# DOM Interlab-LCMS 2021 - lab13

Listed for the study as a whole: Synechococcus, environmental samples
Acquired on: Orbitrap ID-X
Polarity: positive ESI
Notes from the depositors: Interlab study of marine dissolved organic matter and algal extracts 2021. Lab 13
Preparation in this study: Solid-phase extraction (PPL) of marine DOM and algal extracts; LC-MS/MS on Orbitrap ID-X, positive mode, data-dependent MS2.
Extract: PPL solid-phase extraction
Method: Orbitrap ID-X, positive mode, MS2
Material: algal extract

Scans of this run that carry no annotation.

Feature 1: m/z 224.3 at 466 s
strong (>30%): 224.4 165.2 160.1 132.1 114.1 93.2
medium (5-30%): 183.2 156.1 155.1 142.1 121.2 95.1 91.1 79.1 73.0 60.1 58.1 57.0
weak (<5%): 201.2 179.2 178.2 178.1 173.5 173.5 119.2 91.0 89.1

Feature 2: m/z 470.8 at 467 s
strong (>30%): 215.3
medium (5-30%): 470.8 453.7 436.7 435.7 303.5 259.4 173.5 89.1
weak (<5%): 344.0 331.0 302.8 273.4 236.9 217.9 216.3 158.4 148.6 133.2 130.2 128.4 117.8 99.1 86.2 72.5 72.2

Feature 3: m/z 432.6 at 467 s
strong (>30%): 253.4 235.3 161.2
medium (5-30%): 236.3 173.5 173.5 146.2 97.2
weak (<5%): 432.7 400.7 254.4 198.6 193.8 187.1 172.2 162.2 136.2 87.1 72.5 72.5 69.5

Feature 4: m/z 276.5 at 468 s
strong (>30%): 276.5 244.4 125.2
medium (5-30%): 276.5 259.4 227.4 203.3 189.3 185.3 173.5 135.2 107.2 97.2 83.2
weak (<5%): 276.4 194.1 121.8 96.1 69.1 67.1 65.1

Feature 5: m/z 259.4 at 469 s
strong (>30%): 259.4 203.3 189.3 125.2 97.2 55.1
medium (5-30%): 185.3 171.3 153.2 135.2 107.2 93.2 83.2 81.2 67.1 57.1
weak (<5%): 69.1 55.1

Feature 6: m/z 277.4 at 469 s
strong (>30%): 259.4 203.3 125.2 107.2 97.2
medium (5-30%): 277.5 277.5 245.4 237.2 227.4 214.1 189.3 185.3 171.3 170.1 153.2 135.2 83.2 79.1
weak (<5%): 196.1 167.0 146.9 146.8 146.8 104.1 102.0 88.0 69.1

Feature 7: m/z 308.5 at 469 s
strong (>30%): 308.5 86.2
medium (5-30%): 308.5 195.3 173.5 101.2
weak (<5%): 308.6 290.5 252.4 221.1 195.6 179.9 179.4 167.7 153.9 137.2 121.0 109.2 86.9 79.0 60.1 59.1

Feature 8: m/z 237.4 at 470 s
strong (>30%): 237.4
medium (5-30%): 219.4 181.3 177.3 173.5 163.2 159.3 137.2 135.2 121.2 109.2 93.2
weak (<5%): 196.2 191.2 177.2 173.5 173.1 155.1 151.2 150.1 149.2 134.1 132.1 131.2 127.1 85.1

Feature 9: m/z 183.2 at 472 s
strong (>30%): 119.1 114.1
medium (5-30%): 183.4 173.5 165.3 160.1 155.1 142.1 142.1 137.2 132.1 125.2 123.2 101.1 97.2 95.2 91.0 73.0 71.1 60.0 57.0 55.1
weak (<5%): 179.7 173.5 99.1 98.1 79.1 67.1

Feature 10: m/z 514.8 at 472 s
strong (>30%): 215.3
medium (5-30%): 514.8 497.8 480.8 479.8 347.6 303.5 259.4 216.3 173.5 133.2 89.1
weak (<5%): 498.8 391.6 349.4 329.4 273.6 271.2 259.1 241.9 197.3 193.8 181.9 144.8 134.3 114.6 101.5 92.6

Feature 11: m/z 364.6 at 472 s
strong (>30%): 364.6
medium (5-30%): 364.5 346.6 332.6 173.5 173.5 151.2
weak (<5%): 364.7 364.6 364.6 314.5 232.9 193.7 171.1 137.2 126.9 123.2 109.2 109.2 94.1 70.8 62.9 62.0

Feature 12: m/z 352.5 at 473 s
strong (>30%): 352.6 317.4 257.3 239.4 221.3 203.3 99.1
medium (5-30%): 352.6 320.5 318.4 275.4 258.4 239.3 175.3 171.8 167.3 165.3 146.9 146.8 146.8 127.2 112.1 73.0

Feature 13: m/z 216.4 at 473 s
strong (>30%): 184.3 139.2 121.2
medium (5-30%): 216.4 173.5 156.3 149.2 138.3 97.2 97.2 95.2 93.2 81.2 79.1 69.1 55.1
weak (<5%): 175.1 166.1 153.9 75.0

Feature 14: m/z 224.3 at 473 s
strong (>30%): 166.2 162.1 118.1 114.1 99.1 94.2 93.2
medium (5-30%): 184.3 173.5 167.3 160.1 144.1 142.1 141.1 140.1 123.2 122.2 121.2 117.1 115.1 107.2 100.2 100.1 80.1 79.1 58.1 57.0 55.1

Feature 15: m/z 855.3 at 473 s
strong (>30%): 855.3 416.7 173.5 173.5
medium (5-30%): 732.2 551.1 461.8 459.4 458.8 296.2 248.7 181.7 177.8 173.5 166.9 154.3 147.8 131.7 124.8 121.3 119.4 119.4 114.2 112.1 109.0 101.6 98.0 97.0

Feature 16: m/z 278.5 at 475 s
strong (>30%): 278.5 219.3
medium (5-30%): 246.4 237.2 218.4 214.1 164.3
weak (<5%): 278.5 278.5 260.5 260.4 247.8 232.2 204.1 201.2 173.5 173.5 170.1 166.3 151.2 150.3 149.2 136.2 134.9 114.0 113.3 107.9 79.7

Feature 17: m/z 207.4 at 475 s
strong (>30%): 89.1 85.0
medium (5-30%): 207.4 207.3 173.5 166.3 144.1 126.1 121.1 103.1 95.1 57.1 55.1
weak (<5%): 207.4 207.3 172.9 151.2 149.2 134.8 133.2 121.0 105.2 99.1 83.2

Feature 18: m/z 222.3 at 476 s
strong (>30%): 222.3 178.3 135.2 119.2 91.1 58.1
medium (5-30%): 222.4 222.4 204.4 181.3 173.5 163.2 158.1 140.1 130.1 118.2 113.1 112.1 107.2 59.1
weak (<5%): 217.9 204.3 163.2 146.9 146.9 146.8 140.1 72.8

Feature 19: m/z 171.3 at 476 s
strong (>30%): 171.3 89.2 72.1
medium (5-30%): 171.4 149.1 83.2 55.1
weak (<5%): 131.1 130.3 130.3 130.2 126.1 112.8 108.1 106.5 99.3 78.6 65.9 62.1 61.9 61.4 57.1

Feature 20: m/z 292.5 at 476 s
strong (>30%): 292.5 274.5
medium (5-30%): 251.3 173.5
weak (<5%): 292.6 292.5 275.5 275.5 269.3 246.5 243.4 165.3 161.9 153.6 145.9 137.2 121.2 119.9 103.4 101.2 96.1 91.1 87.7 77.0

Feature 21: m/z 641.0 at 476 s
strong (>30%): 641.0 478.8 136.2
medium (5-30%): 479.8 325.6 173.5
weak (<5%): 525.6 433.9 386.6 273.5 189.2 168.6 158.2 151.7 137.2 137.2 133.8 110.5 101.1 97.1 78.0

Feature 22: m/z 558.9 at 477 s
strong (>30%): 215.3
medium (5-30%): 558.9 524.8 523.8 347.6 303.5 259.4 216.3 173.5 133.2 89.1
weak (<5%): 558.9 542.9 541.9 462.5 435.7 391.6 304.5 280.4 260.4 136.2 97.2

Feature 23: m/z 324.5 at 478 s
strong (>30%): 324.6 187.3 103.2 59.1
medium (5-30%): 249.4 209.4 173.5 161.3 129.2 123.2 115.2 101.2 95.2
weak (<5%): 324.6 217.9 115.9 99.1 95.1 87.0

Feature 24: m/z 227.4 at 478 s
strong (>30%): 227.4 195.3 163.3 153.2 145.2 135.3 107.2 95.2
medium (5-30%): 205.2 187.1 182.1 181.3 167.3 164.1 164.1 143.1 121.2 120.1 119.1 115.1 109.2 93.2 81.2 79.1 69.1 56.0 55.1 55.1

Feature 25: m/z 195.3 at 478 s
strong (>30%): 153.2 69.1
medium (5-30%): 195.4 195.3 195.3 195.3 138.2 133.2 125.2 114.1 107.2 89.1 85.2
weak (<5%): 154.3 136.2 135.2 135.2 113.1 110.1 97.2 91.0 83.1 81.2 73.0

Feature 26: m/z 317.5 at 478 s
strong (>30%): 317.5 271.4
medium (5-30%): 317.5 299.4 289.4 272.4 257.4 173.5
weak (<5%): 317.6 317.5 317.4 151.1 110.5 109.2 95.1 89.6 62.6

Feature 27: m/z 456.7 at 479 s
strong (>30%): 456.7 394.6 303.4 285.4 257.4
medium (5-30%): 440.7 439.7 422.6 421.6 411.6 395.6 317.5 304.4 87.1
weak (<5%): 456.8 412.6 376.6 286.4 258.4 173.5

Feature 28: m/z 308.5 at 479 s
strong (>30%): 308.5
medium (5-30%): 290.5 276.5
weak (<5%): 291.5 290.5 277.5 273.5 258.4 248.4 230.9 230.0 221.2 173.5 151.2 137.2 119.2 97.1 95.2 90.1 81.2 66.9 59.1

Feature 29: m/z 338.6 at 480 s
strong (>30%): 320.5
medium (5-30%): 338.6 321.5 288.5
weak (<5%): 204.3 173.5

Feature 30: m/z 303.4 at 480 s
strong (>30%): 303.5 257.4 229.4
medium (5-30%): 303.5 303.5 303.5 303.4 286.4 285.4 263.4 258.4 239.0 227.1 209.1 173.5 149.3
weak (<5%): 65.9

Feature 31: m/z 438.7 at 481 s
strong (>30%): 438.7 212.3 173.5
medium (5-30%): 438.7 420.6 360.6 221.4 221.3 213.3 173.5 134.2 93.3
weak (<5%): 251.0 242.9 225.2 219.5

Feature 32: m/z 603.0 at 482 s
strong (>30%): 215.3
medium (5-30%): 603.0 585.9 568.9 567.9 347.6 303.5 259.4 216.3 173.5 133.2 89.1
weak (<5%): 586.9 480.8 478.6 444.1 436.7 433.4 415.7 391.6 384.6 304.5 265.3 260.4 216.4 177.3 126.9 125.2

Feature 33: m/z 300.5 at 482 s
strong (>30%): 283.4 265.4 223.4
medium (5-30%): 300.5 300.5 247.4 225.3 207.3 205.3 192.1 181.3 181.3 173.5 153.2 114.2 107.2 99.2
weak (<5%): 198.8 179.0 88.0

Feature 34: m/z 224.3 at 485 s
strong (>30%): 224.4 165.2 160.1 132.1 114.1 93.2
medium (5-30%): 201.2 183.2 156.1 155.1 142.1 121.2 119.2 95.1 91.1 79.1 73.0 60.1 58.1
weak (<5%): 224.4 224.4 179.2 178.1 139.1 133.1 103.2 91.0 57.0

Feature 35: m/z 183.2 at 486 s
strong (>30%): 119.1 114.1
medium (5-30%): 183.4 160.1 155.1 142.1 142.1 132.1 123.2 101.1 98.1 91.0 73.0 60.0 57.0
weak (<5%): 173.5 154.6 127.5 121.2 119.3 119.2 115.8 101.2 99.1 97.2 95.2 77.8

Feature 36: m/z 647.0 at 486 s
strong (>30%): 215.3
medium (5-30%): 647.0 631.0 630.0 613.0 612.0 391.6 347.6 303.5 259.4 216.3 173.5 133.2 89.1
weak (<5%): 641.5 479.8 470.9 459.0 399.6 385.9 307.7 304.5 252.5 178.6 177.3 125.2

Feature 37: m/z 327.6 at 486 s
strong (>30%): 327.6
medium (5-30%): 327.4 281.5 169.3 109.2 101.2 100.2 99.1 83.2 81.2
weak (<5%): 327.5 309.6 291.5 281.2 233.3 161.3 155.3 146.9 146.8 123.2 107.2 89.0 65.2

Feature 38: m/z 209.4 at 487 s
strong (>30%): 109.2
medium (5-30%): 191.3 149.3 127.2 121.2 107.2 69.1 67.1
weak (<5%): 209.4 173.3 151.3 133.2 93.2 83.1 81.2 71.1

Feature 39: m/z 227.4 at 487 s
strong (>30%): 109.2
medium (5-30%): 209.4 191.3 173.3 149.3 133.2 127.2 121.2 107.2 93.2 71.1 69.1 67.1
weak (<5%): 151.3 147.3 85.1

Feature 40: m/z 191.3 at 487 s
strong (>30%): 191.3 173.3 149.3 147.3 135.2 133.2 121.2
medium (5-30%): 131.2 119.2 107.2 105.2 97.2 95.2 93.2 71.1 69.1
weak (<5%): 150.1 106.1

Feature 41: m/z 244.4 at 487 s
strong (>30%): 209.4 109.2
medium (5-30%): 244.4 191.3 173.3 151.3 149.3 133.2 127.2 121.2 107.2 93.2 85.1 71.1
weak (<5%): 135.2 83.1

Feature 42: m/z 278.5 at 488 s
strong (>30%): 278.5 219.3
medium (5-30%): 278.5 260.5 246.4 232.4 214.1 201.2 173.5 164.3
weak (<5%): 278.5 261.4 246.4 246.4 237.2 225.3 218.4 214.8 181.7 178.3 173.5 171.0 170.1 166.3 149.2 119.9 108.1 86.0

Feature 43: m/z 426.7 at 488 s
strong (>30%): 173.3 103.2
medium (5-30%): 426.8 426.7 426.7 173.5 161.3 146.8 146.8 129.2 101.2 87.1 85.2
weak (<5%): 271.9 269.5 266.8 240.2 177.9 165.6 146.9 129.3 100.2 99.7 93.1 91.8 83.2 78.2

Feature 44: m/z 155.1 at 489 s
strong (>30%): 155.3 114.2 73.1
medium (5-30%): 155.1 148.3 135.6 132.1 114.1 102.0 95.1 92.5 91.0 87.6 79.4 73.0 67.1 62.4 61.4 59.5 55.1 54.8 51.0 50.5

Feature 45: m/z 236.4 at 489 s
strong (>30%): 236.4 236.4
medium (5-30%): 236.4 218.4 218.4 208.4 208.2 200.3 196.2 195.3 179.3 173.5 173.5 173.1 155.1 154.1 150.1 138.2 132.1 127.1 110.1
weak (<5%): 190.3 177.2 170.1 149.2 97.1 93.1 87.7

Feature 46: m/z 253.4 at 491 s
strong (>30%): 253.4 235.4 123.2
medium (5-30%): 253.5 217.3 207.3 199.3 189.3 173.5 171.3 161.3 147.2 119.2 109.2 107.2 95.2 69.1 67.1 55.1
weak (<5%): 130.9 118.8 107.1 97.1

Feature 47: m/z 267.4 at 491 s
strong (>30%): 109.2
medium (5-30%): 267.5 267.4 249.5 249.4 231.4 221.4 207.3 189.3 161.3 147.2 127.2 111.2 93.2 69.1 67.1

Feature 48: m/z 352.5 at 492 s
strong (>30%): 352.6 352.5 320.5 288.4 192.3 164.2
medium (5-30%): 352.6 334.6 321.5 317.4 289.4 260.4 257.3 221.3 173.5 99.1
weak (<5%): 241.1 175.0 72.9 66.0

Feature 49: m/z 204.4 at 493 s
strong (>30%): 204.4
medium (5-30%): 204.3 173.5 120.2 106.2 94.2 93.1
weak (<5%): 204.3 188.6 170.9 164.7 152.1 146.7 140.1 132.2 120.5 88.0 85.7 84.9 60.7 57.4 56.0

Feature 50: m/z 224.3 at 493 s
strong (>30%): 224.4 165.2 160.1 114.1 93.2
medium (5-30%): 224.4 183.2 156.1 155.1 142.1 132.1 121.2 95.1 91.1 79.1 73.0 60.1 58.1
weak (<5%): 224.4 201.2 179.2 178.1 173.5 119.2 105.1 103.2 91.0 57.0

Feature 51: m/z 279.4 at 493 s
strong (>30%): 279.4 219.3
medium (5-30%): 201.2
weak (<5%): 279.5 279.5 279.4 220.3 219.4 216.1 173.5 173.5 149.2
